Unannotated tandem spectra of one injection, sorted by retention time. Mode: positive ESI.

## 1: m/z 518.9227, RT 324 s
102.0569 59
112.0653 10
113.0543 10
120.0662 19
124.0678 25
129.0864 11
133.0731 100
136.0633 12
139.0403 14
146.0779 25
152.0371 13
155.0812 30
161.0508 13
177.0934 33
218.0801 13
272.1295 10
341.2122 11
355.0900 10
359.2146 10
375.1602 10
385.0081 11
391.1675 10

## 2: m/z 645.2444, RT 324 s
104.0411 10
120.0674 27
129.0868 7
132.0663 5
166.0674 14
173.1089 8
201.1009 20
206.0775 19
229.1292 8
233.1405 10
251.0939 100
252.0967 19
253.0902 29
254.0920 10
261.1312 9
279.0861 48
280.0903 13
348.1512 9
366.1640 5
392.1578 7
479.1859 5
495.2082 5

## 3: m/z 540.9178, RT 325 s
110.0574 21
120.0663 20
124.0677 29
129.0870 16
133.0703 100
134.0711 18
136.0616 30
144.0599 35
146.0781 28
152.0394 15
156.0663 17
166.0719 38
169.1153 18
174.0560 19
177.0925 69
192.0597 18
199.0995 20
209.0788 23
221.1121 28
240.1116 15
242.1229 21
284.1424 35

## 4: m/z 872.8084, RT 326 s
110.0651 17
129.0954 48
130.0570 18
132.0730 9
136.0678 100
137.0711 10
159.0829 44
169.1243 22
173.1183 10
185.1547 13
186.1140 17
197.1169 16
201.1121 13
213.1474 10
226.1420 15
235.1302 9
245.0629 11
251.0883 17
291.1509 13
312.1379 20
581.7984 14
634.2989 13

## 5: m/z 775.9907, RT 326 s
110.0653 20
120.0733 12
129.0948 33
130.0578 25
132.0732 7
136.0680 100
137.0719 8
155.0739 7
159.0826 47
169.1234 17
173.1186 8
185.1548 8
186.1131 13
197.1182 10
201.1118 16
203.0547 8
226.1419 16
235.1302 7
245.0626 8
251.0892 19
258.0943 8
312.1387 13

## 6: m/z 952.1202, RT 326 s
110.0658 28
119.0443 15
129.0942 83
130.0568 26
136.0682 100
155.0737 16
159.0821 74
169.1237 36
173.1188 15
185.1541 21
186.1130 26
187.1321 21
197.1193 19
201.1122 17
203.0546 14
226.1414 25
245.0656 15
251.0882 15
291.1487 14
312.1378 25
581.7953 23
634.3018 16

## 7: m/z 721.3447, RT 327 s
101.0650 12
110.0641 24
119.0419 11
120.0740 26
129.0578 10
129.0946 43
130.0579 32
136.0679 100
137.0695 12
159.0827 50
160.0840 10
169.1236 16
170.0506 10
171.1028 37
183.1367 11
186.1141 14
201.1121 14
235.1303 10
242.1363 16
251.0875 16
279.0832 12
312.1387 13

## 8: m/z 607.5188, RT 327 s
110.0649 53
120.0722 22
129.0930 19
136.0687 47
147.1049 25
157.1272 23
169.0868 19
181.0986 45
185.0747 22
201.0755 19
209.0906 100
248.1469 48
280.1244 19
297.1429 23
301.1231 20
356.1483 20
359.1742 20
395.1472 27
438.1883 23
446.2377 60
466.1812 29
601.2369 19

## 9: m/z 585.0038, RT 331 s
102.0525 13
124.0823 16
129.1023 13
133.0857 53
144.0754 91
146.0927 12
155.0965 15
160.0413 25
166.0871 50
177.1115 100
183.0585 20
186.1240 16
188.1005 37
210.1132 19
218.1042 15
221.1369 21
231.0919 13
232.1305 17
254.1408 13
259.0878 14
287.1425 14
525.2826 12

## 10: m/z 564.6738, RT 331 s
99.0580 10
102.0662 34
112.0740 9
124.0801 40
133.0849 100
134.0877 14
144.0750 20
146.0919 16
155.1004 19
177.1098 44
199.1255 10
221.1148 9
234.8659 9
250.0712 9
251.1537 9
278.1502 11
300.6920 11
316.1806 9
342.2419 9
406.8696 10
425.2112 10
469.8868 10

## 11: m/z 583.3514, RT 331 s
102.0708 16
117.0911 22
124.0791 22
133.0862 100
134.0878 24
144.0740 62
155.0973 27
166.0891 69
177.1107 89
178.1177 22
188.1024 69
201.1277 14
204.0763 14
221.1332 26
232.1277 23
344.1604 19
393.2027 16
393.9743 16
437.2364 16
558.0151 19
567.3098 16
569.3077 30

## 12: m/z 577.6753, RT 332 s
102.0657 17
111.0711 9
120.0783 11
124.0782 13
133.0855 100
134.0874 9
136.0730 13
144.0757 21
146.0950 22
152.0598 13
155.0984 13
166.0902 26
173.1303 11
177.1111 60
198.1281 9
221.1396 13
225.1291 8
227.1175 9
244.1840 9
296.3474 9
308.1682 8
375.1992 8

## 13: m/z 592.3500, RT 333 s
102.0641 32
110.0704 28
120.0819 24
124.0813 56
129.1025 19
133.0845 100
136.0767 18
144.0744 66
155.0964 31
166.0886 20
174.0766 15
175.0907 16
177.1121 77
188.1039 19
201.1371 16
210.1093 19
221.1364 32
227.1117 16
240.1450 18
251.1473 14
284.1317 18
460.2287 18

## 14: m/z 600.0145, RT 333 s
102.0651 31
110.0696 23
120.0792 25
124.0798 27
129.0999 22
133.0858 64
139.0485 22
144.0751 69
146.0916 30
155.0983 25
166.0884 100
169.1315 21
177.1117 97
178.1139 25
188.1019 46
196.0825 20
209.1023 24
225.1011 19
232.1260 21
262.1212 29
287.1430 23
375.1976 23

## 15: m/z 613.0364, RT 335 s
102.0669 19
124.0799 31
129.1003 21
132.1243 12
133.0858 100
136.0747 20
144.0773 80
146.0923 15
152.0553 17
166.0902 55
177.1093 50
188.1012 36
208.0707 16
213.0872 14
221.1362 21
229.1209 13
250.8073 13
251.1474 13
298.1604 14
437.2265 12
482.2626 17
512.2947 17

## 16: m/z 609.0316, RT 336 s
102.0668 65
124.0806 40
129.1004 25
131.0730 25
133.0841 100
136.0755 28
141.1006 20
144.0771 30
146.0900 56
149.0852 15
155.0988 24
177.1094 74
189.0931 19
201.1232 18
209.0986 33
221.1342 30
225.0933 20
227.1553 21
231.0950 15
280.1512 15
281.1386 15
456.2672 22

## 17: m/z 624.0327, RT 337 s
477.9880 7
540.0041 12
558.0144 4
622.0287 100

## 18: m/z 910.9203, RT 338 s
120.0791 19
129.1012 43
136.0741 23
159.0899 17
172.0616 41
231.0969 17
259.0912 38
301.1010 53
302.1067 17
412.1290 22
430.1445 100
431.1500 15
543.2278 54
544.2347 18
545.2346 15
614.2639 55
615.2644 23
685.3002 38
686.3013 15
798.3819 18
811.2987 25
897.4584 13

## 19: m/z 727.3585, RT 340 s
115.0882 15
120.0809 76
121.0822 18
129.1019 25
136.0741 38
155.1128 11
159.0884 13
166.0592 18
171.1113 12
186.1226 11
201.1218 21
206.0990 30
207.1138 24
217.0789 14
233.1625 16
235.1167 26
251.1200 100
261.1587 21
279.1143 31
282.1430 14
497.2168 13
715.3301 21

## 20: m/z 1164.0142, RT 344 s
102.0528 19
104.0516 24
173.0894 20
187.1039 23
213.0877 19
214.0921 18
243.1571 20
244.1261 100
245.0766 20
277.1194 19
312.1557 21
347.1396 31
374.1186 37
392.1467 19
477.1714 19
485.1720 27
560.2022 32
707.2578 19
854.3201 44
855.3110 31
967.4021 37
968.4068 28

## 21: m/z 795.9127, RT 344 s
110.0700 33
115.0873 20
120.0821 55
129.1017 100
136.0757 23
159.0908 24
171.0732 25
171.1078 19
173.1268 37
185.1250 22
186.1222 23
187.1392 18
201.1210 18
203.1021 28
212.1073 22
213.0854 21
242.1839 18
254.1504 20
266.1479 19
268.1629 20
292.1637 19
384.1931 18

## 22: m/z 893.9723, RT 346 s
120.0781 36
129.1012 45
136.0745 17
147.0766 15
157.1344 16
159.0916 21
183.1439 14
199.1804 22
201.1224 15
209.0932 15
227.1737 100
228.1775 28
230.1141 14
243.1381 16
266.1473 14
277.1241 15
326.2422 59
327.2401 19
376.2252 14
425.3109 29
475.2915 15
489.3086 18

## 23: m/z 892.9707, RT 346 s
110.0692 17
120.0796 27
129.1006 38
136.0744 35
159.0908 15
171.1480 14
197.1233 17
199.1816 32
213.1540 20
217.1383 15
227.1740 100
234.1198 15
244.0899 15
312.2238 14
326.2436 79
376.2230 30
397.3140 15
425.3076 39
475.2901 21
489.3017 20
599.7902 16
681.8184 15

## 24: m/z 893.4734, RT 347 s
110.0706 16
120.0806 27
129.1019 38
136.0745 27
155.0787 15
159.0905 16
183.1478 15
199.1439 20
199.1793 36
209.0927 27
217.0830 17
226.1178 21
227.1743 100
228.1798 17
233.1303 18
240.1339 18
326.2419 72
425.3104 19
475.2925 15
588.3704 18
600.2964 21
893.4694 20

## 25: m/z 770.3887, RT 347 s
110.0712 66
120.0799 94
126.0517 36
129.1013 100
136.0748 83
155.1146 33
159.0902 41
183.1439 33
186.1250 33
190.0792 36
197.1263 34
199.1056 56
201.0857 32
212.1010 41
215.1362 50
240.1011 35
240.1348 59
244.0921 38
268.1238 44
314.1443 35
749.7625 32
756.4340 34

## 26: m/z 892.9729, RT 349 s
101.0694 25
110.0707 25
120.0819 40
129.1007 100
136.0767 30
138.0561 16
159.0913 20
167.0781 18
181.0949 19
185.1623 23
199.1783 21
209.0874 26
212.0986 17
226.1211 18
227.1731 32
228.1300 16
242.1505 16
295.1420 17
315.1644 18
326.2396 34
373.2198 18
739.3264 16

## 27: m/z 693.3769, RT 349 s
110.0718 49
120.0794 69
129.1018 100
136.0735 36
171.1129 19
181.0970 28
183.1123 28
201.1233 30
206.0982 24
207.1098 30
213.0816 54
217.0810 25
219.1339 38
231.0990 20
232.1098 40
237.1276 20
251.1203 43
279.1139 22
467.2347 28
583.8118 19
596.2651 44
693.3760 26

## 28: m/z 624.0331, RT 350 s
477.9885 4
540.0041 12
622.0287 100

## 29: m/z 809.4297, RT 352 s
110.0702 40
120.0790 44
129.1010 80
136.0739 100
158.0968 30
159.0885 41
170.0601 27
183.1109 31
197.1247 24
199.1040 21
217.0813 27
227.1713 23
235.1172 24
272.1602 21
284.1363 21
323.2179 21
377.7085 27
383.1815 22
483.7910 22
599.2877 21
599.7856 23
600.2915 26

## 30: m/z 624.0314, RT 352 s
477.9883 6
540.0049 11
558.0143 5
622.0294 100

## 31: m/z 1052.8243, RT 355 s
120.0797 100
129.1017 94
136.0751 45
148.0616 37
155.0827 28
159.0908 33
171.1104 39
173.1263 32
181.0967 81
191.0845 46
197.0955 28
199.1046 28
200.1369 27
214.1192 90
261.1469 42
280.1670 41
400.2289 31
411.1730 36
493.2776 36
597.3279 27
707.3386 39
708.3281 31

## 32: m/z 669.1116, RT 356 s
101.0703 6
110.0697 18
120.0786 17
129.1010 15
136.0754 6
136.0898 7
159.0876 8
166.0845 5
169.1333 8
172.0698 5
187.0707 6
197.1295 6
201.1232 9
216.1388 5
249.1213 7
323.6754 6
325.1826 5
422.2506 6
514.7574 6
540.0134 7
622.0268 100
623.0239 14

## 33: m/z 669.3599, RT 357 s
102.0559 8
110.0695 8
111.0788 7
120.0796 10
129.1007 22
130.0658 11
136.0721 8
157.1341 9
166.0861 14
171.1152 13
181.1056 13
187.0671 7
195.1187 8
201.1184 15
209.1050 10
229.1167 9
229.1416 8
313.1445 7
330.1234 9
338.1802 8
622.0267 100
623.0335 13

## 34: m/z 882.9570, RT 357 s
110.0705 41
120.0802 23
129.1012 100
130.0623 28
136.0742 77
159.0894 83
166.0584 18
169.0938 22
171.1133 17
186.1223 23
187.1415 21
199.1105 17
200.1388 18
209.1003 26
213.0855 26
217.1291 17
226.1214 18
240.0946 19
244.0869 18
329.1627 21
537.2667 19
542.2479 26

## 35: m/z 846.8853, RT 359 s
110.0702 42
120.0795 85
129.1006 100
136.0747 75
137.0790 27
155.0793 20
157.0968 20
159.0886 46
169.1309 34
183.1480 35
187.0691 22
187.1124 20
197.1318 29
201.1214 25
213.0846 22
215.1368 21
240.1331 21
243.1400 20
260.1009 23
274.1388 22
325.1524 22
356.2231 20

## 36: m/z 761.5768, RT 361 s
110.0704 49
120.0791 44
129.1020 81
130.0646 23
136.0749 100
155.0811 24
159.0864 28
183.1490 33
185.0871 20
187.0703 21
200.1360 20
201.1192 22
209.1396 21
215.1369 26
237.1316 34
240.1359 23
256.1463 29
298.1395 20
350.2173 22
373.2010 21
417.7171 28
738.3653 24

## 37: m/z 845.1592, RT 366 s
102.0539 26
110.0696 69
120.0793 72
129.1008 100
136.0742 54
138.0562 20
159.0891 33
169.0975 19
171.1112 24
181.1018 22
185.0524 20
187.0689 30
187.1430 24
201.1230 24
209.1013 23
212.1003 33
212.1379 20
213.0857 30
216.0971 20
233.1513 20
258.1119 30
428.2483 19

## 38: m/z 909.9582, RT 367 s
102.0531 38
110.0705 34
120.0802 67
129.1022 100
136.0758 61
138.0566 30
155.0801 30
159.0915 54
167.0784 30
168.0648 41
169.1306 43
185.1623 39
200.1361 35
201.1245 34
204.0866 45
212.1004 35
214.1221 30
230.1150 37
240.1307 34
252.0981 37
268.1271 31
337.1717 45

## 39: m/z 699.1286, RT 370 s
102.0551 33
110.0715 100
120.0794 87
129.1019 89
130.0662 31
132.1039 49
136.0729 48
141.1030 25
146.0930 24
159.0892 28
170.0970 27
173.0896 24
209.0976 26
213.0888 28
226.1542 29
240.1295 24
254.1493 32
262.1333 30
263.1294 24
280.1385 81
281.1429 30
393.2233 51

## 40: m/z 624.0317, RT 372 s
477.9879 6
540.0061 12
558.0131 5
622.0295 100

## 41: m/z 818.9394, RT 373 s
110.0708 57
120.0800 58
129.1013 77
136.0751 64
141.1005 20
159.0902 36
166.0602 14
169.0974 17
201.1227 23
209.1015 16
216.1325 26
220.1079 17
223.1541 17
237.1331 28
251.1489 22
262.1276 26
280.1396 100
281.1411 20
298.1375 25
350.2164 15
365.2325 15
393.2239 47

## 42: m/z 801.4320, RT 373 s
110.0702 41
115.0823 19
120.0797 80
129.1012 100
130.0643 25
133.0853 28
136.0752 57
159.0919 32
166.0601 19
169.0983 31
171.1090 19
183.1481 30
185.1291 29
187.1116 20
192.0739 21
195.1124 27
201.1223 37
209.1001 70
244.1294 19
270.1393 19
298.1416 39
322.1871 27

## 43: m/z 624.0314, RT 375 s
393.9683 4
477.9879 6
540.0042 13
558.0146 4
622.0287 100

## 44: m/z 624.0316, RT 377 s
477.9883 5
540.0037 12
558.0144 4
622.0286 100

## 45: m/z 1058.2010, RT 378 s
120.0818 41
129.1012 100
130.1026 19
136.0755 25
159.0939 18
171.1500 18
201.1217 27
205.0995 19
226.0813 18
226.1123 20
230.1135 22
230.1511 25
233.1617 32
243.1303 30
261.1113 20
342.1664 21
358.1728 22
411.1826 42
429.1984 24
524.2631 24
613.3128 21
1016.0302 28

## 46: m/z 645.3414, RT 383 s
102.0659 25
110.0724 30
120.0791 44
129.1011 40
133.0845 37
136.0741 39
139.0862 28
141.1029 22
142.0300 26
166.0849 97
177.1113 29
178.1150 23
199.1800 77
209.1116 27
213.1577 40
227.1746 100
253.1153 59
256.1419 35
284.1374 26
326.2425 24
573.3048 23
626.8741 22

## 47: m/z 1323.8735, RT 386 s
102.0570 30
120.0797 63
129.1004 100
130.1054 32
187.1387 30
228.1699 47
233.1599 37
234.1721 40
243.1336 45
244.0900 47
258.1068 30
276.1680 36
285.1536 34
326.1385 35
342.1981 29
344.1436 61
347.0969 32
357.1740 44
390.1978 36
503.2932 31
577.1500 32
1264.6510 36

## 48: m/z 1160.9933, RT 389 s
101.0732 17
120.0814 53
129.1028 100
159.0942 32
171.1139 17
187.1094 20
201.1211 20
204.0878 19
215.1037 40
215.1415 22
227.0719 20
228.1713 41
233.1646 34
243.1365 31
258.1133 21
261.1600 33
329.1493 20
330.1371 17
340.1623 18
344.1474 20
356.2329 39
390.2064 18

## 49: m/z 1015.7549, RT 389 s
110.0724 27
120.0826 40
129.1032 100
136.0769 66
166.0618 37
166.0887 44
186.1242 31
199.0739 29
201.1245 29
215.1356 28
217.0834 34
220.1101 36
226.1200 24
237.1371 64
253.1212 48
316.1920 41
350.2240 50
356.1491 25
451.2703 42
672.8281 37
673.3320 26
743.8991 24

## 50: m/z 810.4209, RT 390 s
102.0560 16
110.0730 40
120.0814 45
129.1034 100
130.0674 18
136.0768 42
143.1193 13
155.0832 11
159.0921 33
159.1138 15
173.1287 12
187.1455 15
197.1283 11
201.1248 14
215.1416 15
217.0861 13
223.1123 14
227.1060 17
240.1003 14
240.1376 20
258.1484 11
316.1182 12

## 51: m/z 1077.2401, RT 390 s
110.0725 36
120.0824 67
129.1031 100
130.0667 18
136.0772 56
159.0923 26
167.0349 18
168.0662 22
191.1178 21
204.0908 24
213.0856 22
220.1094 46
226.1573 22
237.1351 46
274.0948 43
275.0984 22
284.1253 35
350.2239 19
451.2677 38
465.2390 19
631.8339 20
928.4683 37

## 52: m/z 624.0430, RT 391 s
477.9953 5
540.0138 12
622.0390 100

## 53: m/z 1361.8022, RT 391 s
110.0728 29
120.0819 96
129.1033 73
132.1024 20
136.0763 100
143.1176 30
189.1253 53
200.1052 22
211.1477 29
219.1162 19
249.1607 22
284.1270 90
369.2161 24
654.8388 20
656.3449 20
656.6049 27
656.8491 21
684.6159 23
684.8715 47
685.1193 29
730.9009 21
913.4895 25

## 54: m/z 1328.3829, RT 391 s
110.0728 47
120.0820 75
129.1036 77
136.0770 70
141.1037 30
183.1500 20
189.1245 64
191.1203 39
201.1234 23
226.1196 29
226.1578 23
266.1642 21
284.1259 100
581.2971 22
656.3514 33
684.6260 25
730.9081 29
731.1484 20
817.4539 24
913.1646 22
950.8621 20
974.1964 20

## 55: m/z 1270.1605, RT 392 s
120.0798 100
129.1005 95
132.1008 27
136.0741 78
166.0592 22
185.1233 21
189.1221 23
201.1207 21
226.1168 32
226.1532 30
237.1303 47
251.1479 21
284.1216 57
285.1265 31
350.2130 26
351.2202 22
451.2598 40
533.2758 21
628.7299 23
656.8383 21
842.4239 20
1270.1536 22

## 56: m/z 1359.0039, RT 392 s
120.0791 100
129.1008 89
132.1001 46
136.0735 90
183.1496 25
185.1268 29
189.1210 52
240.0971 27
266.1571 30
284.1220 96
285.1214 36
302.2037 26
369.2091 27
684.6069 27
684.8561 29
685.1038 28
730.8840 30
731.1365 29
842.0922 26
912.8102 34
973.8435 26
974.5103 34

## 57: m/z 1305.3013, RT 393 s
110.0712 20
120.0791 100
129.1011 64
136.0747 46
141.0989 18
143.1151 25
183.1463 16
185.0897 17
185.1276 20
189.1209 41
191.1142 20
201.1212 19
226.1519 21
284.1206 43
369.2098 17
631.8270 16
649.5940 19
684.6063 25
685.0975 16
730.8843 25
731.3839 20
912.8088 17

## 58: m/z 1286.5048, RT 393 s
120.0793 77
129.1012 100
136.0745 40
203.0993 20
211.1423 18
216.0962 20
219.1107 23
226.1184 18
259.1038 21
277.1153 18
284.1211 30
630.4141 19
716.9361 22
772.9758 19
823.4995 25
940.5385 20
996.5679 21
997.0616 28
1047.0923 27
1047.5923 29
1048.0944 24
1048.5873 19

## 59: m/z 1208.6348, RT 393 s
102.0518 22
110.0700 28
120.0796 82
129.1004 100
136.0742 42
183.1488 18
189.1217 18
191.1140 21
201.1206 23
226.1164 33
226.1503 19
284.1207 57
324.1271 23
347.1669 23
369.2140 19
397.2017 19
649.3369 29
656.3339 43
684.6023 28
684.8538 27
685.1096 32
842.0773 18

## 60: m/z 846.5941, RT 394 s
110.0679 38
120.0769 81
129.0992 71
136.0716 100
159.0871 45
166.0564 51
166.0814 93
186.1209 17
207.1096 18
209.1335 33
220.1018 46
227.0955 17
237.1279 96
251.1404 20
253.1105 61
254.1120 18
256.1372 19
284.1319 19
350.2096 36
356.1352 18
380.1807 17
451.2517 36

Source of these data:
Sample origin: Homo sapiens
Mass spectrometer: maXis
Study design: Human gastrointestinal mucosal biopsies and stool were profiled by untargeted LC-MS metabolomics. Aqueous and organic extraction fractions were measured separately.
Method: aqueous extract, maXis
Material: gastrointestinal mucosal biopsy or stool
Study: Human dataset
